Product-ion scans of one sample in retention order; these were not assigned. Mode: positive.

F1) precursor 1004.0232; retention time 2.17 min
185.0388 111
227.0863 114
234.8377 95
533.3434 80
662.7755 107
667.9695 87
702.6914 89
780.8169 85
780.9447 124
788.9921 80
801.3461 78
829.6994 83
839.8994 89
851.7504 83
867.6205 95
889.0046 74
891.0446 93
930.2484 78
939.3525 83
943.9867 999
944.1000 103
945.0063 277

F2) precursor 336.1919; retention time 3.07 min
86.0958 249
104.0621 163
116.9711 122
120.0796 999
136.0181 177
136.0760 158
146.0333 137
146.9933 151
157.1003 151
160.0112 172
168.9768 115
180.0863 115
182.0522 137
187.1158 160
206.0795 151
207.0337 139
223.1111 235
227.9648 122
245.2216 127
255.1376 120
256.9347 144
331.2231 125

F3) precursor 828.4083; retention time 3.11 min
229.1458 58
242.1478 351
243.1498 77
276.1217 74
339.1967 64
341.1425 142
341.2156 114
411.2920 67
440.2618 61
453.1589 64
472.1604 55
488.1978 999
488.2744 78
489.1999 321
587.2679 94
588.2655 83
604.4054 57
614.7952 59
653.1083 56
681.3531 127
712.3140 69
828.4128 332

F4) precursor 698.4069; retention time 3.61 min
69.0937 146
86.0932 274
157.0854 111
185.1665 120
187.0682 114
199.0692 111
213.1627 318
276.1280 155
291.2351 139
313.1391 142
331.2920 120
335.0763 113
355.1575 109
360.8987 121
373.1708 999
374.1772 134
468.4178 137
506.3613 139
506.7640 123
512.1029 111
530.9225 114
624.9161 118

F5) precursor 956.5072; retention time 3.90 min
80.9501 99
259.0833 78
274.1457 81
274.1714 82
295.1728 88
305.2049 84
312.8960 81
371.1924 999
372.1945 223
376.1876 89
498.2348 102
551.4852 85
566.9736 121
581.3344 205
607.7963 106
657.7693 78
680.3763 88
725.3705 88
771.0654 100
895.4042 85
943.9677 113
956.5076 242

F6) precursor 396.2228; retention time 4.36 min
87.0450 125
112.0870 139
116.0762 149
120.0842 226
131.0824 156
138.0642 139
173.1241 372
185.0224 146
185.0933 137
193.1151 144
199.1194 151
202.1377 130
213.0841 999
227.0579 139
231.0543 166
233.0498 151
248.0842 130
265.9756 142
273.1652 146
298.2064 139
316.1499 144
326.1718 219

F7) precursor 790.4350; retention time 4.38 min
173.1232 166
186.1788 164
201.1230 284
213.0883 468
230.1398 252
237.1124 172
267.1537 159
298.1729 211
299.1807 255
326.1722 999
327.1779 252
328.1755 161
370.9441 161
397.2455 224
413.2090 297
425.2399 213
498.2936 349
508.2787 307
526.2931 286
590.3150 856
625.3537 580
627.3527 323

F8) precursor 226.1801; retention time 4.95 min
81.0707 70
102.0322 73
107.0581 78
125.0363 66
128.9880 59
129.0422 67
135.9470 50
152.0501 243
152.0807 74
153.0483 123
170.0602 165
171.0562 112
171.0814 54
179.0595 999
180.0607 163
181.0665 65
184.0720 61
190.9666 63
197.0783 75
207.0535 131
207.0726 69
208.0790 82

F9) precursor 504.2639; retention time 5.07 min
185.1659 123
221.1112 132
247.0491 102
274.1420 109
303.9978 83
311.2003 134
405.2274 125
440.2160 148
442.2691 90
443.2537 123
458.2567 102
460.2768 148
468.2453 153
484.4094 148
486.2466 183
487.2529 97
487.4547 99
488.3021 97
489.2690 141
489.3038 99
491.2583 143
504.2653 999

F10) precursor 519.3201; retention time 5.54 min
159.0659 103
242.8926 51
256.0846 49
260.1638 999
261.1689 193
270.3146 43
357.2473 41
379.1514 45
404.9953 41
434.8026 41
447.7341 47

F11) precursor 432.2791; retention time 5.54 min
133.0677 260
149.0223 224
189.0431 336
197.0967 336
197.1244 311
227.0803 280
248.0405 229
256.9729 250
260.1599 275
264.8520 219
264.8844 219
273.1325 224
303.8488 357
304.9968 265
314.8720 265
316.0088 250
318.0652 301
321.2032 255
336.2452 224
336.8578 219
354.0996 290
432.2779 999

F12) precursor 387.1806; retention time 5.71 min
98.9773 106
100.9888 145
105.0710 999
106.0764 187
121.0648 137
121.1090 142
122.0691 121
145.1100 116
159.0346 132
160.9253 97
187.0262 137
193.1173 106
208.1795 122
208.8971 97
225.0898 109
231.1332 113
233.0379 130
258.2556 125
313.1005 100
338.9883 101
377.2188 105
383.1098 109

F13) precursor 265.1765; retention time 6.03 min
56.0508 119
105.0346 127
135.0815 250
142.0753 159
145.0512 439
159.0687 451
165.0106 117
168.0800 125
172.0748 139
175.0640 119
178.1335 147
182.0923 119
183.0678 387
184.0741 441
185.0792 129
196.0757 632
197.0806 197
198.0919 234
210.0913 999
211.1009 185
222.1053 133
224.1098 137

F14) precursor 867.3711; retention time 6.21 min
140.0686 61
249.1502 87
298.8972 78
360.3967 58
365.1557 67
371.1475 64
384.8588 60
429.1883 58
437.1903 269
437.3017 60
453.1690 999
453.2317 63
454.1685 275
479.1653 63
494.8638 58
499.0168 63
539.3328 63
577.0574 59
603.8587 77
622.2010 58
769.1194 65
784.1091 58

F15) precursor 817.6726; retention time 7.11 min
98.9813 121
142.9488 145
153.9866 152
184.0734 999
291.1980 133
293.2279 130
338.1984 130
345.1501 164
353.9990 159
366.1403 140
408.9979 178
429.9588 145
441.2722 128
449.1152 126
464.8540 123
507.1849 142
534.8093 123
560.0806 123
567.2918 154
576.1130 152
757.2802 128
799.3055 133

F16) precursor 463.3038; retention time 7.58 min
98.0677 103
123.1189 120
142.9461 109
149.0320 145
152.0489 141
171.0789 124
180.1290 128
193.1098 132
199.0888 115
209.0551 141
222.0552 153
269.1427 139
305.1983 132
317.2362 139
321.2117 134
326.1850 115
337.0805 105
359.1900 126
367.1753 107
383.3277 107
429.2952 118
463.3010 999

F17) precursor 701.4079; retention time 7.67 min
98.9853 73
184.0209 80
184.0731 886
209.1126 62
217.1976 63
271.0342 71
315.1049 158
316.1115 72
317.1124 64
333.1172 119
335.2547 67
343.2213 65
365.2202 65
391.2420 77
409.2928 78
409.3556 71
437.2352 80
469.1408 72
503.2362 93
555.3430 166
662.4330 64
701.4056 999

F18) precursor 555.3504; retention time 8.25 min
163.1418 238
164.9239 184
173.0213 195
184.0716 325
202.0304 224
204.0926 209
211.1280 651
231.0938 190
239.1615 204
305.2468 209
315.1190 190
315.1825 195
316.2809 198
357.1902 388
369.3362 540
370.3403 277
385.2231 184
409.2920 498
450.2993 190
527.2919 184
552.3917 226
555.3489 999

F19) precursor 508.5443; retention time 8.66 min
125.0674 193
130.0330 137
144.0653 130
155.0835 130
158.9592 118
173.1231 132
184.0692 148
200.1248 150
239.0987 152
313.2091 123
321.2385 141
337.3612 141
381.3566 148
452.3448 152
460.3811 132
461.3754 141
463.3373 123
465.3247 134
471.3730 146
493.5574 171
505.2878 148
508.5483 999

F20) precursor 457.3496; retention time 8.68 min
81.0671 91
83.0514 101
95.0846 107
104.0741 90
109.0977 82
132.0948 98
165.0847 79
188.1231 82
215.0495 83
219.0999 98
224.1214 91
342.3119 101
344.2712 85
352.3585 87
355.3386 115
375.2828 90
419.2759 87
421.3461 82
438.3077 79
444.0025 93
454.4912 123
457.3507 999

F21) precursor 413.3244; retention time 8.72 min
100.9588 148
102.0523 106
119.0875 103
127.0381 112
130.9960 94
147.0850 96
153.0526 239
159.0913 101
174.9879 96
191.0326 96
198.9990 113
203.1396 113
245.0910 98
257.1929 110
259.2468 103
265.0980 112
291.2554 99
310.3072 98
347.2951 98
375.2215 101
410.4904 103
413.3246 999

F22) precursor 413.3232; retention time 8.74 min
81.0796 121
93.0738 138
95.0845 141
97.0252 138
107.0828 136
109.1040 128
110.1008 132
129.0986 123
130.0875 138
139.0728 117
140.0026 123
153.0550 396
165.1127 195
177.0263 136
178.1707 130
191.1753 130
197.0994 125
233.1541 125
285.1272 123
308.2197 149
411.2838 121
413.3222 999

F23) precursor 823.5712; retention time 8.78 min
104.1087 124
117.0699 131
127.0067 148
184.0713 218
185.0738 131
230.0914 137
244.1394 142
268.9990 159
282.2712 120
286.0812 144
291.1635 137
305.9856 244
365.1058 129
477.1087 140
477.3389 159
495.1073 126
496.2358 124
629.6213 131
630.6257 135
635.6445 144
711.3643 122
823.5731 999

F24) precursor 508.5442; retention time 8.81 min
97.0271 74
101.0686 97
127.1568 82
172.1151 89
180.9247 88
200.0096 78
209.1124 82
221.1495 81
231.0544 95
231.1178 75
256.2668 131
259.2849 88
278.2249 82
284.2943 114
285.2873 90
286.3234 93
305.1563 86
313.2655 81
319.0939 85
369.3302 81
493.5650 74
508.5454 999

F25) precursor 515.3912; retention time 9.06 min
121.0631 84
141.0183 89
149.1294 90
150.1017 106
191.1371 89
213.0721 101
235.1273 100
239.2324 136
265.1466 89
266.1415 117
270.3082 122
275.1964 84
313.1638 136
344.1830 87
347.0544 98
404.2059 98
408.4109 95
426.3432 82
440.0369 92
500.4875 109
512.0714 89
515.3924 999

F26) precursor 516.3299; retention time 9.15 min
46.9103 156
89.0583 160
95.0868 228
110.1009 142
123.1167 164
135.1325 154
147.1163 286
189.1853 162
202.1245 411
221.1822 146
235.1333 148
248.1268 222
257.2512 138
258.2482 144
264.2707 177
266.1425 343
275.2570 195
277.2909 138
370.3436 152
404.2101 247
456.3046 263
516.3272 999

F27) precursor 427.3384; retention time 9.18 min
81.0654 145
93.0663 262
94.0738 162
115.0762 141
116.0556 165
119.0914 150
135.1140 155
140.0122 143
176.1073 184
177.1058 145
177.1852 145
184.9794 143
201.1303 162
283.0503 157
310.8780 169
324.3239 412
325.3599 155
326.3074 417
383.2888 162
424.4545 200
425.1453 160
427.3377 999

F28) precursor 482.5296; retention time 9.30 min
101.0708 144
112.0872 146
119.0897 123
125.0698 127
136.0886 113
162.9135 127
167.0882 127
185.1039 146
199.0272 105
227.1974 140
254.2818 214
255.1156 113
259.2851 129
289.2745 134
293.0975 115
322.9872 113
443.3500 146
456.6619 121
465.5172 119
480.3524 123
480.5465 238
482.5297 999

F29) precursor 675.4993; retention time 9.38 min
89.0583 146
267.9961 140
275.2128 133
321.2489 158
340.1458 130
348.2626 128
350.2612 137
363.2375 126
374.2865 126
377.2882 128
396.1833 137
401.3536 135
403.3168 130
404.3257 146
512.2037 153
525.4314 130
577.5592 192
593.4700 144
629.3912 130
657.4185 140
672.5448 140
675.5010 999

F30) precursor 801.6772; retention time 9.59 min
83.0588 67
184.0723 999
185.0768 60
186.0761 62
262.2160 76
264.2762 118
284.0312 61
295.1769 70
339.2815 71
356.3536 71
357.2566 61
363.2896 62
417.3372 82
419.2197 73
421.2327 63
435.3091 105
477.3616 72
604.6019 100
620.5948 82
658.5663 61
661.6031 111
787.2633 60

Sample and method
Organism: Pseudomonas aeruginosa
Instrument: maXis
Treatment: bicarbonate
Strain: PA14
Project: Bicarbonate and Pseudomonas 3D
MassIVE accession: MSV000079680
